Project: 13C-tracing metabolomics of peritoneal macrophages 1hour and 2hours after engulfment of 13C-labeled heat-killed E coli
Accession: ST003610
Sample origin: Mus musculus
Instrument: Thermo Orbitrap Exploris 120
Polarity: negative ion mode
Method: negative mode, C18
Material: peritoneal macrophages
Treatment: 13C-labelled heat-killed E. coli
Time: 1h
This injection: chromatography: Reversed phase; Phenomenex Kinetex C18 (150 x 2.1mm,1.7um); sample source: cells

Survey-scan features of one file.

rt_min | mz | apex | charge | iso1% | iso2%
1.95 | 496.268 | 1.7e5 | - | - | -
1.95 | 321.174 | 1.6e5 | - | - | -
1.95 | 375.278 | 1.5e5 | - | - | -
1.95 | 655.198 | 1.4e5 | - | - | -
1.95 | 526.203 | 1.3e5 | - | - | -
1.95 | 199.805 | 1.3e5 | - | - | -
1.95 | 96.970 | 8.2e4 | - | - | -
1.95 | 285.171 | 8.1e4 | - | - | -
1.95 | 323.169 | 4.2e5 | 1 | 27 | -
1.95 | 257.176 | 4.0e5 | - | - | -
1.95 | 183.012 | 2.0e5 | - | - | -
1.95 | 543.445 | 1.9e5 | - | - | -
1.95 | 153.869 | 1.3e5 | - | - | -
1.95 | 396.146 | 1.3e5 | - | - | -
1.95 | 621.305 | 9.9e4 | - | - | -
1.95 | 199.170 | 9.9e4 | - | - | -
1.95 | 277.130 | 9.9e4 | - | - | -
1.95 | 214.859 | 7.7e4 | - | - | -
1.95 | 343.995 | 7.5e4 | - | - | -
1.95 | 835.533 | 7.5e4 | - | - | -
1.95 | 415.234 | 7.5e4 | - | - | -
1.96 | 379.156 | 6.7e5 | 1 | 25 | -
1.96 | 216.854 | 6.1e5 | - | - | -
1.96 | 623.345 | 5.8e5 | 1 | 24 | -
1.96 | 369.127 | 4.8e5 | 1 | 23 | 60
1.96 | 719.442 | 3.2e5 | 1 | 49 | -
1.96 | 597.305 | 2.8e5 | 1 | 38 | -
1.96 | 451.087 | 1.9e5 | - | - | -
1.96 | 522.284 | 1.3e5 | - | - | -
1.96 | 239.095 | 1.2e5 | - | - | -
1.96 | 161.022 | 1.1e5 | - | - | -
1.96 | 197.118 | 1.1e5 | - | - | -
1.96 | 609.329 | 9.2e4 | - | - | -
1.96 | 221.128 | 8.9e4 | - | - | -
1.96 | 236.105 | 5.0e5 | - | - | -
1.96 | 645.327 | 4.4e5 | 1 | 32 | 23
1.96 | 695.351 | 2.6e5 | 1 | 51 | -
1.96 | 77.792 | 2.0e5 | - | - | -
1.96 | 583.381 | 1.2e5 | - | - | -
1.96 | 152.035 | 1.1e5 | - | - | -
1.96 | 919.459 | 9.7e4 | - | - | -
1.96 | 409.262 | 8.8e4 | - | - | -
1.96 | 503.108 | 8.2e4 | - | - | -
1.96 | 305.216 | 5.9e5 | 1 | 16 | -
1.96 | 270.208 | 5.3e5 | - | - | -
1.96 | 329.153 | 4.3e5 | - | - | -
1.96 | 343.213 | 4.0e5 | - | - | -
1.96 | 221.155 | 3.4e5 | - | - | -
1.96 | 877.371 | 3.3e5 | 1 | 69 | -
1.96 | 165.056 | 2.0e5 | - | - | -
1.96 | 420.153 | 1.9e5 | - | - | -
1.96 | 331.150 | 1.4e5 | - | - | -
1.96 | 407.281 | 1.2e5 | - | - | -
1.96 | 315.181 | 7.7e4 | - | - | -
1.96 | 128.010 | 7.4e4 | - | - | -
1.97 | 80.917 | 5.1e5 | - | - | -
1.97 | 217.854 | 1.5e5 | - | - | -
1.97 | 158.061 | 1.5e5 | - | - | -
1.97 | 450.339 | 1.4e5 | - | - | -
1.97 | 533.288 | 1.2e5 | - | - | -
1.97 | 356.172 | 1.2e5 | - | - | -
1.97 | 482.254 | 1.1e5 | - | - | -
1.97 | 207.103 | 7.7e4 | - | - | -
1.97 | 557.289 | 6.3e5 | 1 | 22 | -
1.97 | 454.353 | 2.9e5 | - | - | -
1.97 | 284.223 | 2.7e5 | - | - | -
1.97 | 452.346 | 2.5e5 | - | - | -
1.97 | 483.273 | 2.3e5 | - | - | -
1.97 | 97.328 | 1.6e5 | - | - | -
1.97 | 359.262 | 1.6e5 | - | - | -
1.97 | 257.133 | 1.2e5 | - | - | -
1.97 | 101.061 | 7.4e4 | - | - | -
1.98 | 332.174 | 3.2e5 | 2 | 28 | -
1.98 | 291.160 | 1.7e5 | - | - | -
1.98 | 211.134 | 1.2e5 | - | - | -
1.98 | 305.082 | 8.7e4 | - | - | -
1.98 | 359.171 | 7.5e4 | - | - | -
1.98 | 96.020 | 7.4e4 | - | - | -
1.98 | 366.222 | 7.8e5 | - | - | -
1.98 | 401.302 | 6.2e5 | 1 | 24 | -
1.98 | 393.172 | 5.4e5 | 1 | 31 | -
1.98 | 383.143 | 4.5e5 | - | - | -
1.98 | 407.187 | 2.8e5 | - | - | -
1.98 | 637.360 | 1.8e5 | - | - | -
1.98 | 81.296 | 1.7e5 | - | - | -
1.98 | 410.162 | 1.1e5 | - | - | -
1.98 | 93.001 | 9.7e4 | - | - | -
1.98 | 177.095 | 9.0e4 | - | - | -
1.98 | 331.249 | 7.9e4 | - | - | -
1.99 | 227.165 | 6.9e5 | - | - | -
1.99 | 425.110 | 6.7e5 | 1 | 27 | -
1.99 | 733.457 | 4.5e5 | 1 | 40 | -
1.99 | 651.376 | 4.0e5 | - | - | -
1.99 | 609.214 | 3.1e5 | 1 | 30 | -
1.99 | 709.366 | 2.8e5 | 1 | 46 | -
1.99 | 337.184 | 2.6e5 | - | - | -
1.99 | 673.358 | 2.6e5 | - | - | -
1.99 | 327.218 | 1.7e5 | - | - | -
1.99 | 515.309 | 1.6e5 | - | - | -
1.99 | 385.140 | 1.5e5 | - | - | -
1.99 | 426.187 | 1.5e5 | - | - | -
1.99 | 362.237 | 1.3e5 | - | - | -
1.99 | 227.108 | 1.3e5 | - | - | -
1.99 | 482.756 | 1.3e5 | - | - | -
1.99 | 269.176 | 1.1e5 | - | - | -
1.99 | 297.244 | 9.9e4 | - | - | -
1.99 | 659.342 | 9.6e4 | - | - | -
1.99 | 134.897 | 9.3e4 | - | - | -
1.99 | 323.190 | 5.1e5 | - | - | -
1.99 | 559.305 | 3.2e5 | - | - | -
1.99 | 387.287 | 2.4e5 | - | - | -
1.99 | 371.084 | 1.8e5 | - | - | -
1.99 | 963.407 | 1.8e5 | - | - | -
1.99 | 142.020 | 1.1e5 | - | - | -
1.99 | 389.237 | 9.5e4 | - | - | -
1.99 | 343.177 | 9.3e4 | - | - | -
1.99 | 843.482 | 7.4e4 | - | - | -
2.00 | 441.253 | 7.7e5 | - | - | -
2.00 | 485.279 | 3.4e5 | - | - | -
2.00 | 93.824 | 1.0e5 | - | - | -
2.00 | 431.177 | 8.7e4 | - | - | -
2.00 | 343.231 | 8.0e4 | - | - | -
2.00 | 869.611 | 7.5e4 | - | - | -
2.00 | 229.181 | 7.0e5 | 1 | 15 | -
2.00 | 388.252 | 2.0e5 | - | - | -
2.00 | 535.304 | 1.1e5 | - | - | -
2.00 | 358.126 | 1.0e5 | - | - | -
2.00 | 297.047 | 9.9e4 | - | - | -
2.00 | 869.676 | 8.6e4 | - | - | -
2.01 | 529.305 | 2.2e5 | - | - | -
2.01 | 251.114 | 1.4e5 | - | - | -
2.01 | 904.466 | 1.1e5 | - | - | -
2.01 | 113.061 | 9.9e4 | - | - | -
2.01 | 375.278 | 2.3e5 | - | - | -
2.01 | 397.158 | 2.3e5 | - | - | -
2.01 | 215.051 | 1.7e5 | - | - | -
2.01 | 66.591 | 1.4e5 | - | - | -
2.01 | 403.196 | 1.3e5 | - | - | -
2.01 | 499.126 | 1.3e5 | - | - | -
2.01 | 361.242 | 1.0e5 | - | - | -
2.01 | 347.226 | 9.3e4 | - | - | -
2.01 | 641.091 | 8.1e4 | - | - | -
2.01 | 747.473 | 3.2e5 | 1 | 44 | -
2.01 | 271.192 | 3.2e5 | - | - | -
2.01 | 439.125 | 2.5e5 | - | - | -
2.01 | 665.391 | 1.8e5 | - | - | -
2.01 | 723.382 | 1.8e5 | - | - | -
2.01 | 343.041 | 1.7e5 | - | - | -
2.01 | 289.054 | 1.6e5 | - | - | -
2.01 | 92.928 | 9.3e4 | - | - | -
2.02 | 305.067 | 4.6e5 | - | - | -
2.02 | 341.044 | 4.5e5 | - | - | -
2.02 | 411.242 | 1.7e5 | - | - | -
2.02 | 155.108 | 1.1e5 | - | - | -
2.02 | 455.277 | 1.0e5 | - | - | -
2.02 | 134.897 | 1.0e5 | - | - | -
2.02 | 361.011 | 8.4e4 | - | - | -
2.02 | 473.403 | 5.1e5 | 1 | 37 | -
2.02 | 305.176 | 3.6e5 | - | - | -
2.02 | 405.268 | 2.6e5 | - | - | -
2.02 | 299.186 | 1.6e5 | - | - | -
2.02 | 501.111 | 1.5e5 | - | - | -
2.02 | 341.091 | 1.1e5 | - | - | -
2.02 | 468.234 | 8.0e4 | - | - | -
2.03 | 778.559 | 4.7e5 | - | - | -
2.03 | 585.341 | 1.7e5 | - | - | -
2.03 | 357.228 | 1.3e5 | - | - | -
2.03 | 794.583 | 1.3e5 | - | - | -
2.03 | 780.918 | 8.5e4 | - | - | -
2.03 | 806.584 | 8.1e4 | - | - | -
2.03 | 525.201 | 3.8e5 | - | - | -
2.03 | 229.145 | 2.4e5 | - | - | -
2.03 | 588.341 | 1.1e5 | - | - | -
2.03 | 285.171 | 7.4e4 | - | - | -
2.04 | 353.215 | 3.6e5 | - | - | -
2.04 | 422.151 | 2.1e5 | - | - | -
2.04 | 237.150 | 2.1e5 | - | - | -
2.04 | 363.221 | 1.8e5 | - | - | -
2.04 | 702.508 | 1.4e5 | - | - | -
2.04 | 511.304 | 1.4e5 | - | - | -
2.04 | 115.076 | 9.8e4 | - | - | -
2.04 | 447.236 | 9.1e4 | - | - | -
2.04 | 367.198 | 8.0e4 | - | - | -
2.04 | 321.211 | 5.4e5 | - | - | -
2.04 | 224.028 | 5.0e5 | - | - | -
2.04 | 359.120 | 1.6e5 | - | - | -
2.04 | 503.108 | 9.2e4 | - | - | -
2.05 | 425.258 | 5.1e5 | - | - | -
2.05 | 159.939 | 1.2e5 | - | - | -
2.05 | 285.065 | 1.1e5 | - | - | -
2.05 | 377.273 | 9.4e4 | - | - | -
2.05 | 445.187 | 4.6e5 | - | - | -
2.05 | 351.221 | 3.7e5 | - | - | -
2.05 | 283.192 | 2.8e5 | - | - | -
2.05 | 395.239 | 1.6e5 | - | - | -
2.05 | 959.522 | 1.5e5 | - | - | -
2.05 | 812.970 | 1.4e5 | - | - | -
2.05 | 417.090 | 1.4e5 | - | - | -
2.05 | 199.170 | 1.2e5 | - | - | -
2.05 | 385.154 | 9.1e4 | - | - | -
